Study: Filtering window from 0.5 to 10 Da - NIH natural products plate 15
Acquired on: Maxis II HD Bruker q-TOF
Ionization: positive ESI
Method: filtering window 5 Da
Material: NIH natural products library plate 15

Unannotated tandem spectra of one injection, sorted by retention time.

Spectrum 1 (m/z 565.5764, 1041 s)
big peaks | 281.295, 282.280, 299.306, 309.326, 310.311, 327.336
mid-size peaks | 283.282, 300.308, 311.314, 328.341
small peaks | 547.554

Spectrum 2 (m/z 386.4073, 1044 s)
big peaks | 282.316, 284.332, 300.326, 368.388
mid-size peaks | 85.065, 184.893, 283.320, 285.331, 301.328, 369.390
small peaks | 80.947, 115.964, 143.962, 296.333, 325.050, 368.453, 384.414

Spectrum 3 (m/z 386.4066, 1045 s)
big peaks | 282.315, 284.330, 300.328, 368.388, 369.389
mid-size peaks | 283.319, 285.335, 301.327
small peaks | 80.948, 82.946, 85.065, 85.103, 114.127, 115.960, 143.961, 219.016, 257.101, 384.275, 384.340

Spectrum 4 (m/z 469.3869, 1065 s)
big peaks | 287.173
mid-size peaks | 100.074, 104.967, 111.040, 132.987, 162.994, 163.999, 190.903, 200.808, 260.252, 261.941, 284.816, 288.176, 365.402, 428.968, 467.383, 467.839
small peaks | 90.984, 97.104, 135.000, 145.863, 167.012, 189.018, 235.018, 281.077, 289.183, 297.137, 341.950

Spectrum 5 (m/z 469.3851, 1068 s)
big peaks | 287.176, 469.378
mid-size peaks | 190.903, 288.182
small peaks | 81.069, 90.978, 104.970, 109.101, 111.115, 129.055, 132.991, 136.072, 143.075, 145.971, 155.173, 162.999, 184.890, 193.090, 208.916, 219.056, 257.106, 332.960, 335.668, 342.767, 343.007, 428.104, 431.331, 467.355

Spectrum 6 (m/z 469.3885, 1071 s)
big peaks | 287.177
mid-size peaks | 81.070, 104.969, 190.904, 192.902, 201.057, 278.981, 288.173, 363.790, 467.371, 467.844
small peaks | 94.944, 121.064, 135.003, 162.990, 165.927, 203.145, 223.094, 233.164, 243.257, 285.155, 302.988, 336.802, 353.128, 415.802, 422.793, 427.681, 467.200

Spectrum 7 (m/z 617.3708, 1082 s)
big peaks | 219.174, 336.128
mid-size peaks | 57.069, 107.049, 163.110, 203.142, 205.123, 219.208, 220.179, 259.169, 337.122, 338.120, 354.125, 355.114, 363.126, 615.500, 615.581
small peaks | 79.057, 204.155, 249.117, 261.240, 292.125, 339.108, 346.106, 353.112, 370.108, 373.279, 576.513

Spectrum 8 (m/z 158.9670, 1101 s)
big peaks | 79.022, 90.977, 116.972
mid-size peaks | 45.957, 63.995, 114.959, 115.961, 116.045, 116.073, 117.956, 117.980, 118.963, 121.952, 123.962, 125.973, 126.969, 127.969, 132.970, 133.997, 135.981, 137.984, 143.962, 146.822, 148.963, 148.981, 156.985, 157.081
small peaks | 133.977

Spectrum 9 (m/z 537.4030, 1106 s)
big peaks | 162.999, 175.013, 281.293, 282.281, 299.304, 369.200, 489.801, 499.270
mid-size peaks | 156.988, 253.044, 303.003, 312.163, 318.785, 381.798, 453.233

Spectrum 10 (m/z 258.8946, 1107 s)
big peaks | 90.977, 176.002, 194.011, 219.991, 238.000, 257.110, 257.135
mid-size peaks | 120.986, 143.961, 145.958, 151.999, 156.976, 161.968, 170.021, 184.977, 189.009, 189.018, 190.909, 190.972, 191.029, 213.010, 215.883, 215.982, 217.968, 220.995, 233.993, 256.266, 257.164

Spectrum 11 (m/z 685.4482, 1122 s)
big peaks | 685.436
small peaks | 685.365

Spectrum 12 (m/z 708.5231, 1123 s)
big peaks | 607.392, 663.454, 664.452
mid-size peaks | 551.320, 608.389, 665.468
small peaks | 495.264, 552.330, 609.394

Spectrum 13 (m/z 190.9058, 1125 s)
big peaks | 106.906, 107.965, 118.949, 119.955, 120.966, 121.957, 130.961, 132.992, 147.928, 147.955, 149.103, 149.933, 165.941, 167.940, 189.008, 189.046
mid-size peaks | 80.900, 90.978, 118.091, 123.975, 133.931, 136.964, 137.975, 138.965, 144.990, 149.027, 174.955, 189.094

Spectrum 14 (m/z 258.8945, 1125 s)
big peaks | 90.978, 194.009, 237.999, 257.136
mid-size peaks | 107.966, 133.970, 143.965, 145.954, 151.997, 157.024, 161.970, 163.968, 176.002, 177.006, 184.975, 190.981, 213.011, 215.982, 217.974, 219.991, 233.897, 233.989, 240.263, 243.892, 243.898, 257.107, 257.170
small peaks | 120.986

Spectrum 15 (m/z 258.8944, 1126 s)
big peaks | 90.976, 176.001, 238.003, 257.135
mid-size peaks | 107.965, 114.957, 118.965, 120.988, 128.991, 132.992, 143.958, 145.957, 152.000, 184.971, 190.902, 190.972, 194.009, 198.955, 202.983, 213.014, 215.977, 219.990, 233.902, 234.036, 243.027
small peaks | 178.945, 181.984, 189.019

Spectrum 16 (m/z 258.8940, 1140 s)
big peaks | 90.976, 257.133
mid-size peaks | 115.964, 120.987, 143.962, 148.967, 151.999, 156.983, 162.991, 174.991, 176.001, 184.975, 189.016, 189.052, 190.901, 190.970, 191.026, 191.067, 194.011, 198.955, 213.010, 215.979, 217.970, 233.905, 237.999
small peaks | 80.952, 215.894, 256.310

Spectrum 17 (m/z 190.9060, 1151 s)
big peaks | 90.976, 106.904, 116.994, 118.950, 120.953, 121.970, 128.095, 136.081, 136.963, 147.951, 149.933, 149.950, 165.962, 167.943, 189.050, 190.906
mid-size peaks | 76.931, 119.958, 120.988, 122.984, 130.955, 135.042, 138.958, 148.938, 152.955, 167.207, 189.013, 189.141

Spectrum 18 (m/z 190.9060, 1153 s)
big peaks | 88.997, 106.907, 106.950, 116.992, 118.947, 119.958, 120.948, 120.967, 121.971, 122.987, 132.985, 135.052, 136.961, 143.980, 147.932, 147.953, 149.932, 149.985, 185.980, 189.111
mid-size peaks | 94.940, 94.996, 95.012, 136.116, 137.973, 139.970, 176.938, 189.047

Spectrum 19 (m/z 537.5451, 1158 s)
big peaks | 281.296, 282.280, 299.307
mid-size peaks | 283.282, 300.307

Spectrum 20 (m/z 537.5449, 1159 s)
big peaks | 281.295, 282.279, 299.306
mid-size peaks | 283.284, 300.310

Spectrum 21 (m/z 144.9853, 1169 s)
big peaks | 121.966, 123.964, 131.961
mid-size peaks | 103.955, 133.959, 144.983
small peaks | 62.930, 105.954, 122.970, 132.963

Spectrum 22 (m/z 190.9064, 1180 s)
big peaks | 106.905, 118.949, 119.957, 147.929, 147.954, 149.933, 165.959, 189.019, 189.050
mid-size peaks | 102.974, 107.964, 114.102, 120.948, 120.967, 120.997, 124.956, 132.982, 133.076, 136.961, 144.099, 149.083, 151.114, 152.952, 164.971, 165.940, 177.944, 188.977, 190.906

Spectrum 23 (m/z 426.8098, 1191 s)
big peaks | 90.977, 184.890, 221.920, 244.845, 271.899, 289.909
mid-size peaks | 107.966, 120.984, 156.992, 158.959, 162.999, 190.900, 198.968, 203.920, 216.917, 242.850, 249.908, 252.872, 259.890, 259.912, 288.947, 290.899, 310.832, 340.867, 341.077, 341.873, 353.266, 361.793

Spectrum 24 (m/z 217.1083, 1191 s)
big peaks | 217.106
mid-size peaks | 80.949, 82.946, 90.977, 215.104, 215.128, 215.259
small peaks | 50.922, 94.014, 95.060, 107.968, 112.972, 115.035, 118.089, 129.053, 135.927, 147.095, 148.936, 148.971, 150.105, 161.105, 174.961, 175.962, 178.098, 178.133, 187.083, 198.977, 199.131

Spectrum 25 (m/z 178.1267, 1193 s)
big peaks | 135.928, 139.964, 157.975, 178.124
mid-size peaks | 70.942, 84.960, 95.974, 101.003, 111.968, 113.964, 114.956, 119.050, 128.971, 129.980, 134.957, 137.923, 139.988, 140.962, 141.958, 143.960, 148.960, 152.951, 152.959, 153.938, 153.959, 159.971, 161.971, 171.978

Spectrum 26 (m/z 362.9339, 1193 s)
big peaks | 148.958, 150.957, 156.889, 178.947, 196.959, 214.922, 218.865, 220.870, 226.892, 230.891, 232.928, 236.884, 246.863, 247.874, 248.901, 250.868, 254.878, 256.887, 264.877, 266.875, 270.886, 282.886, 284.882, 298.892, 299.888, 318.786, 337.856, 342.906

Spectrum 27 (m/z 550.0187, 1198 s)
big peaks | 115.960, 133.971, 526.994
mid-size peaks | 113.964, 508.982, 509.484, 525.995, 527.493, 527.994, 538.501, 539.005
small peaks | 95.011, 116.962, 131.975, 151.979, 336.804, 464.723, 470.984, 482.729, 517.992, 526.497, 528.503, 528.996, 536.992, 539.509

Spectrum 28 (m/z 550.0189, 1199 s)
big peaks | 115.960, 133.971, 526.994, 527.497
mid-size peaks | 113.965, 508.986, 517.986, 525.997, 527.996, 538.500
small peaks | 95.011, 116.958, 131.976, 151.987, 464.724, 470.988, 509.486, 526.496, 528.496, 528.984, 536.998, 537.511, 538.000, 538.997, 539.506, 550.019

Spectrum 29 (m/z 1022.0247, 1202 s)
big peaks | 943.993
mid-size peaks | 101.003, 944.999
small peaks | 178.945, 324.873, 342.893, 944.128, 1001.944
